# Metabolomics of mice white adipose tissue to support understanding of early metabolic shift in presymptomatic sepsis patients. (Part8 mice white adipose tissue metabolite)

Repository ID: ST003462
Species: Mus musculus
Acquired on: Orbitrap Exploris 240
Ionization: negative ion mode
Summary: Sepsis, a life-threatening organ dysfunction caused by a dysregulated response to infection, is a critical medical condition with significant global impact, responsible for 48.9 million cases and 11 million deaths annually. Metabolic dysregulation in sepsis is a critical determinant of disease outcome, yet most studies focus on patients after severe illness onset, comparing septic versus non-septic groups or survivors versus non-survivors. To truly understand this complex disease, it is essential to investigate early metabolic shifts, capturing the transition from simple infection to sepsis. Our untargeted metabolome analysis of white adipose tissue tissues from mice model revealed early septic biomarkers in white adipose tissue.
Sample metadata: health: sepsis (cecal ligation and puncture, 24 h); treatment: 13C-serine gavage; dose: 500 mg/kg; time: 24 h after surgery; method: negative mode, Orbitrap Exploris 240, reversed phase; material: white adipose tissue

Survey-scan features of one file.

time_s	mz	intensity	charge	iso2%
408	225.008	9.2e4	-	-
408	115.076	6.0e4	-	-
408	171.066	3.2e4	-	-
408	831.420	5.1e4	-	-
408	513.254	4.7e4	-	-
408	936.460	4.6e4	-	-
408	179.035	4.6e4	-	-
409	442.217	1.4e5	-	-
409	392.219	8.5e4	-	-
410	271.065	6.6e4	-	-
410	620.287	5.0e4	-	-
410	134.914	3.5e4	-	-
410	199.007	3.5e4	-	-
410	314.209	1.4e5	-	-
410	405.251	1.3e5	-	-
410	377.041	7.5e4	-	-
410	378.167	7.2e4	-	-
410	603.337	7.0e4	-	-
410	367.013	6.1e4	-	-
410	492.161	3.9e4	-	-
411	236.979	1.1e5	-	-
411	119.908	1.0e5	-	-
411	300.193	9.7e4	-	-
411	331.036	9.2e4	-	-
411	380.165	8.7e4	-	-
411	422.078	8.3e4	-	-
411	230.140	7.5e4	-	-
411	412.050	6.6e4	-	-
411	623.305	5.4e4	-	-
411	247.119	4.5e4	-	-
411	157.931	4.4e4	-	-
411	142.914	4.0e4	-	-
411	390.907	3.6e4	-	-
411	134.895	3.4e4	-	-
411	145.923	3.4e4	-	-
412	311.943	1.4e5	-	-
412	357.948	1.4e5	-	-
412	299.919	1.2e5	1	102
412	347.919	1.0e5	-	-
412	329.953	9.2e4	-	-
